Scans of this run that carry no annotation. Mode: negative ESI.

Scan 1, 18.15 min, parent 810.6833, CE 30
<mzs>97.0660 100.9335 101.0245 158.9755 159.0665</mzs>
<intensities>0.032 1.000 0.042 0.729 0.049</intensities>

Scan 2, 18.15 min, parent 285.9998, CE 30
<mzs>59.0139 73.9233 136.9637</mzs>
<intensities>1.000 0.253 0.216</intensities>

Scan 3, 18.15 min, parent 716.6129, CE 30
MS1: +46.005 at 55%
<mzs>113.0612 190.1682 267.2340 708.8129</mzs>
<intensities>0.644 0.717 1.000 0.611</intensities>

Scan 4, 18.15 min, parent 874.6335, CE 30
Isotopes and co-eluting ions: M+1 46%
<mzs>141.0175 318.2530 323.6553 567.4811 800.6786</mzs>
<intensities>0.941 0.356 0.361 0.436 1.000</intensities>

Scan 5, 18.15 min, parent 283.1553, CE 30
<mzs>201.0258</mzs>
<intensities>1.000</intensities>

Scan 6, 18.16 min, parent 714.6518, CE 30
<mzs>237.5483 298.1863 613.2553 654.6248</mzs>
<intensities>0.210 0.231 0.236 1.000</intensities>

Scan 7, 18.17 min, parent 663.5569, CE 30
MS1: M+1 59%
<mzs>81.4236 90.2218 94.8905 640.3513</mzs>
<intensities>1.000 0.861 0.991 0.854</intensities>

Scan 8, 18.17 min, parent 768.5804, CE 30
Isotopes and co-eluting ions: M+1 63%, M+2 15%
<mzs>97.0661 100.9335 101.9344 158.9754 159.0667 159.9767 383.3530</mzs>
<intensities>0.040 1.000 0.031 0.682 0.041 0.031 0.050</intensities>

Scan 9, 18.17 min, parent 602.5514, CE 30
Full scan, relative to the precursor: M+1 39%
<mzs>66.9507 177.1344 236.2386 264.2329 292.2305 574.5607 602.5524</mzs>
<intensities>0.059 0.048 0.064 0.382 0.181 0.081 1.000</intensities>

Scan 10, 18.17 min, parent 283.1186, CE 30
<mzs>201.0260</mzs>
<intensities>1.000</intensities>

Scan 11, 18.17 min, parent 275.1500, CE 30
<mzs>59.0139 87.0086 99.0449 143.0718 275.1520</mzs>
<intensities>0.771 0.389 0.411 0.470 1.000</intensities>

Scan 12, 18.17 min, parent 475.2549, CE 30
<mzs>59.0140 87.0092 97.0667 189.1333 219.8619 244.9768</mzs>
<intensities>1.000 0.684 0.356 0.396 0.388 0.437</intensities>

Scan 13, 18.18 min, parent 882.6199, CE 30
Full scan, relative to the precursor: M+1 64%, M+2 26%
<mzs>140.0122 281.2487 282.2521 295.2632 309.2802 339.3266 536.3701 800.6178 801.6282</mzs>
<intensities>0.045 1.000 0.071 0.037 0.035 0.305 0.056 0.261 0.060</intensities>

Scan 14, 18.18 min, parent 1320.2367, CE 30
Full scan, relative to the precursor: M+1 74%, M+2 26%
<mzs>368.7852 650.6101</mzs>
<intensities>0.816 1.000</intensities>

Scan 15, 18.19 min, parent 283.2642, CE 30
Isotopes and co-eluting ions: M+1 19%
<mzs>201.0255 283.2641</mzs>
<intensities>0.009 1.000</intensities>

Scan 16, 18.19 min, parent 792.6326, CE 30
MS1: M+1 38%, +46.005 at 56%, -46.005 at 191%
<mzs>105.9085 141.0172 196.4771 317.9310</mzs>
<intensities>0.329 1.000 0.376 0.327</intensities>

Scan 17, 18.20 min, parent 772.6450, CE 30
<mzs>121.0293 281.2511 309.2794 310.2844 311.2880 650.6116</mzs>
<intensities>1.000 0.149 0.695 0.393 0.247 0.617</intensities>

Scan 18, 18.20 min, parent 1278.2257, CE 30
<mzs>587.0932 608.6000</mzs>
<intensities>0.303 1.000</intensities>

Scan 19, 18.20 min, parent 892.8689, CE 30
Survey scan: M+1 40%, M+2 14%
<mzs>193.8727 283.2641 283.3011 284.2711 608.6002 608.7126</mzs>
<intensities>0.044 1.000 0.061 0.043 0.156 0.043</intensities>

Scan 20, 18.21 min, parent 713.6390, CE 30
<mzs>76.4316 81.2009 102.6531 212.2463 612.7639 653.6211</mzs>
<intensities>0.113 0.100 0.110 0.111 0.110 1.000</intensities>

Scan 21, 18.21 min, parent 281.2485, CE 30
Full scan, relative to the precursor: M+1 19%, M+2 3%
<mzs>281.1403 281.1831 281.2486 281.3127 281.3301</mzs>
<intensities>0.006 0.009 1.000 0.005 0.007</intensities>

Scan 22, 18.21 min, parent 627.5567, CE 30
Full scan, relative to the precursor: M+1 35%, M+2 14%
<mzs>87.6257 98.4802 291.4119 399.7238</mzs>
<intensities>0.842 1.000 0.819 0.914</intensities>

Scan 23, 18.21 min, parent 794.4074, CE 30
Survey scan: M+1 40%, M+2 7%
<mzs>119.6577 126.6995 141.0168 143.0357 297.3536 342.5801</mzs>
<intensities>0.194 0.201 1.000 0.223 0.226 0.199</intensities>

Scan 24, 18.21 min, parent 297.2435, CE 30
<mzs>56.0763 297.2432</mzs>
<intensities>0.041 1.000</intensities>

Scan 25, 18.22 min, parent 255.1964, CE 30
<mzs>173.0456 255.1982</mzs>
<intensities>0.089 1.000</intensities>

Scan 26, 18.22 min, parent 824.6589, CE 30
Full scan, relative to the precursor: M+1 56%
<mzs>121.0079 141.0175 142.5098 173.0454 221.7144</mzs>
<intensities>0.094 0.422 0.134 1.000 0.093</intensities>

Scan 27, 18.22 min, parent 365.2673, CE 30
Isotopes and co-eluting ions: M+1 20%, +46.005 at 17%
<mzs>59.0140 141.8658 206.2077 283.2648 365.2655</mzs>
<intensities>0.197 0.154 0.183 1.000 0.195</intensities>

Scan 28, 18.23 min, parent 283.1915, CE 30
<mzs>201.0240</mzs>
<intensities>1.000</intensities>

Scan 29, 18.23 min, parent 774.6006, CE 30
<mzs>93.1296 111.9853 121.0293 122.0331 255.2334 283.2651 339.3309 651.6133 652.6193 715.5752 774.6110</mzs>
<intensities>0.094 0.096 1.000 0.237 0.309 0.168 0.104 0.243 0.540 0.131 0.143</intensities>

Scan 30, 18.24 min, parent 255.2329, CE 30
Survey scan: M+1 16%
<mzs>173.0453 255.2327</mzs>
<intensities>0.007 1.000</intensities>

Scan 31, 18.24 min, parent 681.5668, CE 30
<mzs>223.2064 224.2109 249.2222 250.2255 335.3321 336.3347 352.3590 353.3589 354.3454 378.3743 379.3771 394.3693 395.3715 573.5803 589.5767 591.5919 620.5999 621.6022 622.6017</mzs>
<intensities>0.081 0.033 0.058 0.041 0.034 0.042 0.038 0.049 0.032 0.166 0.206 0.032 0.041 0.038 0.056 0.095 0.084 1.000 0.068</intensities>

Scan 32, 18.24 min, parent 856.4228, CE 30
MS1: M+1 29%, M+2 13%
<mzs>108.2402 109.4086 121.0292 152.8423 234.0563 296.4337</mzs>
<intensities>0.064 0.062 1.000 0.061 0.058 0.062</intensities>

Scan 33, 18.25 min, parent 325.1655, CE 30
<mzs>325.1671 393.6755 701.6147 742.4043 2864.2307</mzs>
<intensities>1.000 0.498 0.523 0.573 0.700</intensities>

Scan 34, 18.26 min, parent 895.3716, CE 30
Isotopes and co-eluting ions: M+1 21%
<mzs>100.9333 160.9799 243.0876 243.1240 243.1597</mzs>
<intensities>0.490 0.412 0.927 1.000 0.379</intensities>

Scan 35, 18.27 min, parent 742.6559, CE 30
<mzs>88.0042 89.0247 91.0035 121.0293 281.2497 303.0408 397.3699 650.6068 651.6072 682.6379</mzs>
<intensities>0.034 0.139 0.387 1.000 0.099 0.035 0.041 0.131 0.040 0.281</intensities>

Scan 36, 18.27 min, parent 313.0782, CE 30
<mzs>59.0138 75.5813 91.0219 91.1545 256.8046 264.4682</mzs>
<intensities>0.139 0.061 1.000 0.074 0.081 0.076</intensities>

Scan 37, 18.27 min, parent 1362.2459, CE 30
<mzs>408.3821 602.5919 650.6093 651.6127 652.6161</mzs>
<intensities>0.039 0.034 1.000 0.941 0.082</intensities>

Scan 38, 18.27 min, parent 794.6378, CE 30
<mzs>99.0454 141.0168 142.0207 143.0213 143.0345 173.0469 272.7741 650.6069 776.4912 777.4946</mzs>
<intensities>0.123 1.000 0.118 0.071 0.435 0.123 0.034 0.045 0.113 0.045</intensities>

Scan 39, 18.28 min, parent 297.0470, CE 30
<mzs>99.9889 145.1663</mzs>
<intensities>1.000 0.972</intensities>

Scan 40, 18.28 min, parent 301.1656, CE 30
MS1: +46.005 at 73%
<mzs>51.3724 59.0138 59.3804 105.3437 187.8757 201.7093 301.1681</mzs>
<intensities>0.431 1.000 0.412 0.459 0.428 0.389 0.796</intensities>

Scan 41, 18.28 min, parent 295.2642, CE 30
<mzs>59.5947 70.3847 295.2636</mzs>
<intensities>0.160 0.178 1.000</intensities>

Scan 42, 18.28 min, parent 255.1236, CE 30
<mzs>123.8319</mzs>
<intensities>1.000</intensities>

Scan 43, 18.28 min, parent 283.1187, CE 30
<mzs>56.9090 95.8587 112.9078 201.0247</mzs>
<intensities>0.532 0.456 0.495 1.000</intensities>

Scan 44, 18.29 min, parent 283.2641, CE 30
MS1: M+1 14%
<mzs>201.0236 283.2642</mzs>
<intensities>0.007 1.000</intensities>

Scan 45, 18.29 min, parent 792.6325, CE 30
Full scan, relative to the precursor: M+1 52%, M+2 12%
<mzs>141.0168 650.6082</mzs>
<intensities>1.000 0.037</intensities>

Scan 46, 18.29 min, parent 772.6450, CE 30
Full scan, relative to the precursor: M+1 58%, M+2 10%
<mzs>121.0294 337.3473 408.3847 602.5870 650.6097 651.6140</mzs>
<intensities>1.000 0.036 0.047 0.039 0.751 0.126</intensities>

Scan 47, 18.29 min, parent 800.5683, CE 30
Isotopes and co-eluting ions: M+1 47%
<mzs>148.9525 281.2488 295.2649 325.3126 339.3263</mzs>
<intensities>1.000 0.432 0.252 0.068 0.149</intensities>

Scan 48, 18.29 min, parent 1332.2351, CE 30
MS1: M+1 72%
<mzs>602.5944 650.6089 651.6133</mzs>
<intensities>0.034 1.000 0.114</intensities>

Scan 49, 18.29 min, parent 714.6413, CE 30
<mzs>253.2183 254.2216 368.3622 410.3999 411.4014 412.4065 422.4014 423.4055 424.4044 618.6127 652.6183 653.6288 654.6271 655.6317</mzs>
<intensities>0.066 0.045 0.033 0.066 0.099 0.083 0.035 0.069 0.079 0.031 0.094 0.159 1.000 0.042</intensities>

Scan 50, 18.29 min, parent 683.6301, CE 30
<mzs>105.9438 115.1213 217.9223 223.2076 224.2105 250.2255 352.3647 378.3736 379.3793 380.3810 381.3804 453.4153 591.5846 593.5948 621.6070 622.6033 623.6065 683.6398</mzs>
<intensities>0.067 0.066 0.060 0.064 0.086 0.116 0.073 0.059 0.199 0.184 0.070 0.058 0.095 0.149 0.131 0.198 1.000 0.750</intensities>

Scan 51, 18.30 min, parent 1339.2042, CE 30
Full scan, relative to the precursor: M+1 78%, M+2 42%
<mzs>374.8437 428.0908 430.2537 558.9974 650.6120 651.6231</mzs>
<intensities>0.866 0.776 0.958 0.809 1.000 0.953</intensities>

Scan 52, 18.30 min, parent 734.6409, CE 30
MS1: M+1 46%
<mzs>83.0249 109.4715 112.9853 430.0652 469.6495</mzs>
<intensities>1.000 0.031 0.279 0.036 0.032</intensities>

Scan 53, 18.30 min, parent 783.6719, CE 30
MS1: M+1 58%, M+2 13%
<mzs>88.9541 131.0357 133.0504 154.0007</mzs>
<intensities>0.173 0.255 1.000 0.150</intensities>

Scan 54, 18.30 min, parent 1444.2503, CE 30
<mzs>287.7854 296.4774 466.3938</mzs>
<intensities>0.868 1.000 0.864</intensities>

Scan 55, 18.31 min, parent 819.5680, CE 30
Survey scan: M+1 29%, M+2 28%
<mzs>125.9296 211.1161 265.8985 617.9300 669.5147 687.5330 699.5280 727.5211 729.5387 759.5497 760.5519</mzs>
<intensities>0.085 0.076 0.081 0.077 0.161 0.149 0.172 0.207 0.363 1.000 0.246</intensities>

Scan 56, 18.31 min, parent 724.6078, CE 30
<mzs>104.1335 135.0266 137.1285 434.3927 664.6278</mzs>
<intensities>0.505 0.593 0.556 0.506 1.000</intensities>

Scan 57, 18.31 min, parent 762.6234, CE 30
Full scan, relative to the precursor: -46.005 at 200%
<mzs>111.0089 126.8641 141.0176 155.8802 228.0118</mzs>
<intensities>0.452 0.361 1.000 0.365 0.383</intensities>

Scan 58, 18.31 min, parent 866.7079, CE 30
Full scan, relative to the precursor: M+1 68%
<mzs>171.1029 213.1501 215.0565 215.0921 215.1315 215.1655 457.8062 650.6085 715.3318</mzs>
<intensities>0.123 0.070 0.105 1.000 0.054 0.089 0.049 0.165 0.051</intensities>

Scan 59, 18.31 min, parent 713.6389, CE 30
<mzs>253.2166 254.2208 367.3589 368.3618 410.3979 411.4027 422.4013 423.4030 605.5997 617.6089 635.6122 651.6119 652.6180 653.6229 654.6270</mzs>
<intensities>0.057 0.036 0.037 0.042 0.081 0.103 0.051 0.078 0.035 0.039 0.030 0.077 0.135 1.000 0.057</intensities>

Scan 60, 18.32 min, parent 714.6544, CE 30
<mzs>253.2186 254.2209 367.3631 368.3665 369.3631 409.3911 410.4016 411.4014 412.4065 422.4015 423.4040 424.4094 618.6116 652.6153 653.6212 654.6277 655.6322</mzs>
<intensities>0.070 0.045 0.030 0.065 0.042 0.039 0.056 0.105 0.075 0.042 0.065 0.072 0.054 0.142 0.152 1.000 0.071</intensities>

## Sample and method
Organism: Caenorhabditis elegans
Mass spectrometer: Thermo Orbitrap ID-X Tribrid
Genotype: wild type
Method: negative mode lipidomics, C18
Material: whole worms (day 1 adults)
Medium: NGM plates with OP50, 51 mM NaCl
Time: day 1 adult
Run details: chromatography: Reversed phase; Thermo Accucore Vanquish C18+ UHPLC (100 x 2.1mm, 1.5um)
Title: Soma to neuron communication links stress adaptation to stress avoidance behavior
